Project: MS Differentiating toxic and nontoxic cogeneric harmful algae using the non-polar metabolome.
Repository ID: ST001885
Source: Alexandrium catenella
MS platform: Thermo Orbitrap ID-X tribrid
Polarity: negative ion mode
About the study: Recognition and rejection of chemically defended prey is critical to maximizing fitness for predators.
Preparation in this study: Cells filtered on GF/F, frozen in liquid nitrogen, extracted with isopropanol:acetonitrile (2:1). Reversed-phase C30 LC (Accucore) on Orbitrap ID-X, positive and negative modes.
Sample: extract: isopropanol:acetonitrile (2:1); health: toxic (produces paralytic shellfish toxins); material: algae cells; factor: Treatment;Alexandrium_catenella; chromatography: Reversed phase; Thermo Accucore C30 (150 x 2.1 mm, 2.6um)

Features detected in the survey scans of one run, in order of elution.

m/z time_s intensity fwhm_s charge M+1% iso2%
969.704 391 3.7e5 7 - - -
1041.704 391 1.7e5 6 1 77 -
1006.713 391 1.6e5 4 1 64 -
1359.933 391 1.6e5 5 1 78 52
1046.724 391 1.5e5 7 - - -
775.646 391 1.4e5 4 - - -
1149.729 391 1.3e5 4 1 63 -
723.578 391 1.2e5 4 1 49 -
1001.696 391 1.0e5 7 1 68 -
621.518 391 9.8e4 4 - - -
1067.720 391 8.2e4 4 1 60 -
581.526 391 8.0e4 9 - - -
708.547 391 4.7e5 4 - - -
665.536 391 3.3e5 4 1 59 -
963.715 391 2.3e5 4 1 52 -
1288.053 391 2.0e5 2 1 35 -
715.573 391 1.6e5 3 - - -
955.544 391 1.5e5 3 1 54 -
937.699 391 1.3e5 4 1 55 -
1237.767 391 1.2e5 7 1 76 -
1152.717 391 1.1e5 3 - - -
809.575 391 1.1e5 4 - - -
791.583 391 1.1e5 3 - - -
523.002 391 8.5e4 30 - - -
401.005 391 8.2e4 15 - - -
1331.847 392 4.5e5 4 1 74 35
623.573 392 4.5e5 3 1 45 -
961.638 392 3.2e5 3 1 76 -
345.104 392 2.8e5 10 - - -
835.590 392 1.2e5 2 - - -
675.666 392 8.9e4 3 1 56 -
515.016 392 8.3e4 11 - - -
529.031 392 8.2e4 48 - - -
843.621 392 7.8e4 4 - - -
1099.713 392 2.9e5 3 1 55 -
907.602 392 1.2e5 3 - - -
777.531 392 1.0e5 4 - - -
960.641 392 8.4e4 2 - - -
356.998 392 7.6e4 8 - - -
719.532 393 2.2e5 4 1 30 -
876.380 393 1.3e5 2 - - -
995.741 393 8.3e4 4 - - -
262.995 393 7.7e4 14 - - -
1336.766 394 1.3e5 6 1 94 -
180.989 394 8.8e4 24 - - -
447.027 394 8.7e4 51 - - -
399.026 394 8.2e4 9 - - -
599.013 394 7.9e4 36 - - -
1165.718 394 1.6e5 4 1 83 33
551.033 394 1.0e5 14 - - -
236.996 394 9.7e4 53 - - -
944.676 395 2.5e5 4 1 62 -
1090.680 395 1.4e5 3 1 77 -
226.995 395 1.2e5 27 - - -
451.039 395 1.1e5 45 - - -
385.010 395 8.5e4 20 - - -
1180.811 395 8.1e4 3 - - -
369.035 395 7.7e4 30 - - -
1864.411 395 1.5e5 3 1 126 89
1359.879 395 1.2e5 6 1 91 -
903.694 395 9.4e4 4 - - -
368.999 396 9.6e4 16 - - -
611.033 396 8.8e4 18 - - -
1071.715 396 3.1e5 4 1 73 28
355.019 396 1.6e5 59 - - -
1268.808 396 1.1e5 3 - - -
315.007 396 8.3e4 33 - - -
997.699 397 3.1e5 5 1 67 -
1123.747 397 3.1e5 4 1 77 -
1029.773 397 1.2e5 3 1 50 -
1043.788 397 1.2e5 3 1 74 -
726.625 397 9.2e4 3 - - -
1061.450 397 4.2e5 4 1 77 -
1067.762 397 3.6e5 3 1 61 -
1052.492 397 2.2e5 3 1 72 -
763.609 397 2.0e5 3 - - -
930.705 397 1.9e5 3 1 64 -
1243.733 397 1.8e5 3 1 70 -
975.694 397 1.5e5 3 - - -
467.448 397 1.3e5 5 - - -
1025.587 397 1.2e5 3 1 83 -
700.610 397 1.0e5 4 - - -
159.975 398 1.9e5 3 - - -
737.594 398 1.6e5 4 1 59 -
859.667 398 1.3e5 3 1 86 -
713.557 398 1.2e5 3 - - -
1269.819 398 1.2e5 4 - - -
811.464 398 1.1e5 4 - - -
483.009 398 1.0e5 29 - - -
989.665 398 1.0e5 7 1 79 -
927.697 399 4.4e5 3 1 48 17
945.647 399 3.6e5 3 1 69 -
897.539 399 3.1e5 3 1 56 -
987.715 399 2.3e5 10 1 70 -
170.833 399 1.9e5 3 - - -
919.631 399 1.6e5 3 1 66 -
948.666 399 1.4e5 4 - - -
168.836 399 1.4e5 3 - - -
1023.715 399 1.2e5 4 - - -
172.830 399 1.2e5 3 - - -
1155.737 399 9.1e4 3 1 113 -
685.562 399 8.6e4 3 - - -
1372.763 399 3.0e5 3 1 69 35
1011.571 399 2.6e5 6 1 100 28
695.547 399 2.1e5 3 1 40 -
1036.603 399 2.0e5 5 1 69 -
674.886 399 1.9e5 4 2 65 -
954.532 399 1.6e5 4 - - -
953.529 399 1.5e5 3 - - -
231.932 399 1.5e5 6 - - -
969.524 399 1.2e5 7 1 74 -
879.492 399 1.1e5 3 - - -
1437.887 399 9.8e4 3 1 78 -
1202.652 399 9.3e4 3 1 95 -
1046.724 399 8.7e4 9 - - -
527.036 399 7.6e4 14 - - -
1125.762 400 4.1e5 4 1 90 38
1099.746 400 3.3e5 3 1 76 -
1073.731 400 2.9e5 3 1 63 -
1256.809 400 2.9e5 4 1 77 28
825.662 400 1.1e5 4 - - -
898.691 400 9.9e4 3 - - -
1078.710 400 2.5e5 4 1 77 25
947.663 400 1.9e5 6 - - -
199.805 400 1.6e5 3 - - -
997.734 400 1.0e5 8 - - -
1014.734 401 3.7e5 10 - - -
978.726 401 1.0e5 4 1 88 -
545.026 401 7.7e4 10 - - -
1049.731 401 1.2e5 3 - - -
1163.752 401 1.1e5 4 - - -
901.678 401 9.1e4 3 - - -
367.003 401 7.8e4 2 - - -
975.682 402 3.7e5 3 1 41 16
1476.829 402 1.1e5 3 1 75 -
937.699 402 1.0e5 9 - - -
449.007 402 8.2e4 8 - - -
1065.762 402 3.6e5 4 1 69 -
659.051 402 7.9e4 6 - - -
1987.437 403 1.4e5 2 1 99 -
1023.773 403 1.0e5 3 - - -
964.718 403 9.7e4 8 - - -
976.698 403 8.6e4 7 1 70 -
563.015 403 7.8e4 5 - - -
946.692 404 3.5e5 4 1 68 33
971.720 404 1.4e5 4 1 71 -
899.663 404 1.3e5 5 1 41 -
1053.742 404 1.1e5 5 1 53 -
479.034 404 8.0e4 39 - - -
1031.789 404 1.2e5 3 1 58 -
968.728 404 9.5e4 6 - - -
1387.965 405 4.5e5 4 1 90 47
1021.736 405 3.3e5 4 1 65 -
1047.752 405 2.1e5 4 1 67 -
1015.737 405 1.3e5 6 - - -
173.435 405 1.1e5 24 - - -
627.560 405 8.9e4 3 - - -
1937.432 405 8.4e4 2 - - -
397.010 405 7.8e4 8 - - -
941.710 405 7.6e4 6 - - -
1003.714 405 3.3e5 3 1 57 -
1045.532 405 2.9e5 3 1 83 36
903.636 405 2.2e5 3 1 63 -
173.435 405 1.1e5 16 - - -
1092.695 405 8.9e4 3 1 72 -
901.549 406 2.5e5 3 1 78 -
720.371 406 2.5e5 3 1 54 -
437.023 406 1.4e5 59 - - -
1396.871 406 8.0e4 2 - - -
1101.761 406 4.0e5 4 1 82 29
861.683 406 2.3e5 3 1 76 -
593.082 407 8.3e4 3 - - -
248.961 407 7.6e4 3 - - -
1001.710 407 4.3e5 7 1 69 -
939.715 407 2.4e5 4 1 55 -
959.641 407 1.5e5 2 - - -
965.730 409 3.6e5 6 1 55 17
1045.804 409 1.6e5 3 1 64 -
953.709 409 1.5e5 5 - - -
975.715 409 1.2e5 4 1 64 -
959.739 409 1.2e5 3 - - -
951.694 409 1.1e5 17 - - -
1234.910 409 9.8e4 3 1 71 -
1026.754 409 1.2e5 4 1 76 -
1193.750 410 4.1e5 4 1 88 29
1023.773 410 8.7e4 3 - - -
439.416 410 8.5e4 8 - - -
977.710 410 2.6e5 7 1 59 -
947.720 410 2.6e5 3 1 57 -
997.736 410 2.3e5 7 - - -
1157.752 410 2.0e5 3 1 74 33
1003.725 410 1.6e5 5 - - -
967.725 410 1.6e5 3 - - -
921.704 410 1.4e5 4 1 56 -
1093.719 410 1.0e5 3 1 65 -
294.179 410 9.3e4 15 - - -
523.511 410 8.7e4 6 - - -
1219.765 410 8.5e4 3 1 108 -
1023.751 410 7.7e4 6 1 77 -
1020.608 411 2.2e5 3 1 58 -
231.932 411 1.9e5 7 - - -
991.746 411 1.7e5 3 1 56 -
711.559 411 1.6e5 2 - - -
1071.820 411 1.5e5 3 - - -
509.495 411 1.4e5 7 - - -
1234.857 411 1.3e5 3 1 54 -
495.479 411 1.2e5 4 1 45 -
1372.910 411 1.2e5 4 1 90 -
1625.101 411 1.2e5 3 1 112 -
481.463 411 1.2e5 6 - - -
717.713 411 9.6e4 3 - - -
367.003 411 9.5e4 7 - - -
1007.741 411 8.2e4 3 - - -
1045.532 411 4.2e5 2 1 51 -
1183.768 411 2.6e5 3 1 74 29
1119.734 411 1.2e5 3 1 73 -
1017.696 411 1.2e5 4 1 76 -
1048.533 411 1.2e5 3 - - -
805.657 411 1.0e5 3 - - -
453.432 411 7.9e4 17 - - -
1617.405 412 4.5e5 3 1 156 -
607.578 412 2.9e5 3 - - -
1171.732 412 1.9e5 3 1 49 -
1220.893 412 1.8e5 3 1 70 -
1191.784 412 1.5e5 4 1 62 -
917.652 412 1.3e5 4 1 78 -
537.527 412 9.0e4 5 - - -
1417.934 412 8.7e4 8 - - -
1177.794 412 3.2e5 3 1 92 35
1129.760 412 1.9e5 4 1 72 35
431.016 412 7.6e4 2 - - -
1222.857 413 2.1e5 4 1 86 35
926.723 413 1.2e5 3 1 78 -
931.668 413 1.0e5 4 1 79 -
1003.713 414 2.6e5 4 1 74 -
1006.757 414 2.6e5 4 1 63 22
1153.793 414 1.1e5 3 - - -
351.008 414 1.0e5 11 - - -
1415.996 414 1.0e5 3 1 59 -
1080.781 414 7.7e4 2 - - -
1077.762 414 3.4e5 5 1 70 15
1106.789 415 1.7e5 5 1 68 -
1579.988 415 1.1e5 6 1 80 51
1278.845 415 1.1e5 3 1 78 -
728.641 416 2.5e5 4 1 45 -
1059.820 416 1.2e5 3 1 65 -
869.559 416 1.1e5 3 - - -
159.975 416 1.3e5 3 - - -
1031.743 416 8.0e4 8 - - -
1030.745 416 7.6e4 11 - - -
1691.425 417 2.5e5 4 1 159 -
1304.860 417 1.7e5 3 1 78 50
943.681 417 1.5e5 6 1 63 -
1435.854 417 1.1e5 3 1 102 -
1563.992 417 1.1e5 6 1 99 43
479.091 417 1.4e5 11 - - -
1190.864 417 1.3e5 3 - - -
1079.757 417 1.1e5 7 1 61 -
405.071 419 1.4e5 35 - - -
593.082 419 1.3e5 9 - - -
359.065 419 9.3e4 8 - - -
1262.940 419 4.0e5 4 1 85 39
956.742 419 1.5e5 3 1 68 -
884.720 419 1.3e5 3 1 59 -
244.986 419 7.8e4 21 - - -
248.961 420 2.9e5 8 - - -
1135.768 420 1.5e5 3 1 99 -
1003.746 420 8.5e4 3 1 75 -
1765.443 420 2.4e5 3 1 156 -
1537.900 420 1.7e5 3 1 97 44
767.599 420 1.6e5 4 1 57 -
1087.852 420 1.3e5 3 1 76 -
979.725 420 1.2e5 12 - - -
1073.836 420 1.2e5 7 1 95 -
1029.762 420 9.9e4 3 1 65 -
967.746 421 2.8e5 3 1 55 18
1054.785 421 1.0e5 3 1 75 -
300.102 421 1.0e5 17 - - -
919.668 422 1.7e5 3 1 72 -
1121.749 422 1.5e5 4 1 64 -
980.728 422 1.1e5 12 - - -
665.620 422 8.9e4 4 1 59 -
945.683 422 2.3e5 3 1 70 18
981.741 422 2.1e5 4 1 70 -
748.403 422 2.0e5 4 1 38 -
1007.757 422 1.1e5 4 - - -
975.751 423 1.6e5 4 1 66 -
231.932 423 1.4e5 4 - - -
1244.951 423 8.7e4 4 1 79 -
949.736 423 8.3e4 6 - - -
1147.766 424 4.4e5 4 1 80 29
1437.869 424 1.1e5 3 1 79 -
1211.800 424 9.6e4 3 1 78 -
1173.781 424 8.0e4 4 - - -
1379.896 424 1.5e5 3 1 79 47
1696.152 424 8.0e4 2 1 90 -
1840.464 425 2.6e5 4 1 145 -
1231.841 425 2.1e5 4 1 108 38
953.731 425 1.5e5 4 1 62 -
1839.462 425 1.4e5 3 - - -
1273.812 425 9.3e4 3 1 81 -
831.636 425 1.3e5 4 1 80 -
1215.888 425 9.8e4 3 1 82 -
1596.119 426 2.9e5 3 1 109 56
1259.851 426 2.6e5 6 1 90 44
1111.767 426 1.6e5 3 1 90 27
958.751 426 1.2e5 4 1 88 -
954.754 426 1.2e5 3 1 64 -
1031.745 426 8.2e4 6 - - -
597.054 426 7.8e4 8 - - -
979.746 426 3.0e5 3 1 55 -
1137.783 426 1.9e5 3 1 82 30
1290.935 426 1.3e5 3 1 90 -
1102.776 427 1.4e5 2 1 70 -
521.138 427 8.6e4 66 - - -
609.594 427 3.2e5 3 1 31 -
1133.804 427 8.5e4 7 - - -
1355.896 428 2.4e5 3 1 106 44
907.725 428 2.0e5 3 1 56 -
1108.791 428 2.0e5 8 1 48 -
593.082 428 1.3e5 4 - - -
1060.804 428 1.2e5 3 1 89 -
931.725 428 1.2e5 3 1 57 -
1134.808 428 9.9e4 4 - - -
551.037 428 7.7e4 3 2 73 -
1914.480 429 2.1e5 3 1 140 -
881.709 429 8.9e4 3 - - -
351.008 429 8.4e4 16 - - -
1037.780 430 2.7e5 5 1 77 26
913.657 430 1.5e5 3 1 68 -
437.043 430 1.3e5 10 - - -
363.024 430 8.5e4 11 - - -
180.973 430 2.0e5 18 - - -
257.052 430 1.9e5 9 - - -
479.091 430 1.3e5 20 - - -
955.725 432 4.5e5 8 1 63 22
971.712 432 1.3e5 6 1 57 -
984.773 433 1.5e5 3 1 55 -
1987.498 433 1.1e5 3 1 174 -
305.023 433 8.3e4 21 - - -
158.975 434 3.9e5 4 - - -
1159.819 434 9.5e4 8 1 92 -
1034.775 434 9.4e4 4 - - -
922.402 434 4.2e5 3 1 56 -
259.002 434 1.3e5 21 - - -
368.999 434 8.0e4 44 - - -
1041.720 434 7.6e4 3 1 74 -
1465.900 435 2.7e5 4 1 94 49
1033.772 436 1.0e5 9 - - -
1624.150 436 3.1e5 4 1 122 49
1036.804 437 8.0e4 4 1 75 -
1433.943 437 1.4e5 5 1 113 66
1113.784 438 1.2e5 3 1 68 -
1139.799 439 4.2e5 3 1 79 35
1383.928 439 1.7e5 4 1 104 53
776.434 440 1.1e5 4 1 39 -
316.948 441 1.2e5 18 - - -
935.756 442 2.4e5 3 1 56 26
909.740 442 8.1e4 4 - - -
1570.077 443 1.1e5 3 1 120 58
925.728 443 9.5e4 3 1 56 -
1409.943 443 8.3e4 4 1 97 43
1039.796 444 1.0e5 3 1 65 -
351.008 444 9.4e4 5 - - -
1213.866 444 3.4e5 5 1 100 36
1187.851 445 1.9e5 6 1 101 39
1009.772 445 7.7e4 7 - - -
967.704 447 2.1e5 4 1 79 32
231.932 447 2.0e5 4 - - -
984.760 447 8.0e4 8 - - -
1552.011 449 1.5e5 6 - - -
1588.085 449 1.4e5 4 1 105 61
1569.979 449 1.4e5 7 1 95 44
1061.804 449 1.4e5 11 1 60 -
1038.820 449 1.1e5 4 1 55 -
1474.038 449 8.6e4 4 1 81 -
1411.959 450 1.5e5 4 1 77 48
1453.932 450 1.4e5 4 1 115 42
1064.836 451 8.1e4 3 1 66 -
880.741 451 8.6e4 3 - - -
158.975 452 1.7e5 4 - - -
950.433 452 1.6e5 3 1 52 -
1488.054 452 1.5e5 4 1 102 56
1635.167 452 9.2e4 4 1 87 46
351.008 455 8.5e4 14 - - -
1598.109 455 1.1e5 3 1 106 45
1399.966 457 1.9e5 5 1 76 34
995.735 459 1.3e5 4 - - -
1435.993 459 1.3e5 4 1 102 50
969.720 459 7.9e4 8 1 88 -
401.005 461 8.3e4 21 - - -
1616.116 461 2.2e5 4 1 104 58
1502.069 462 9.9e4 3 1 95 -
1695.041 462 7.8e4 3 1 113 82
1413.975 463 4.5e5 3 1 96 52
383.014 464 9.6e4 21 - - -
363.024 465 9.1e4 4 - - -
995.735 466 2.5e5 5 1 71 30
1021.751 466 1.6e5 6 1 95 33
525.096 466 8.6e4 7 - - -
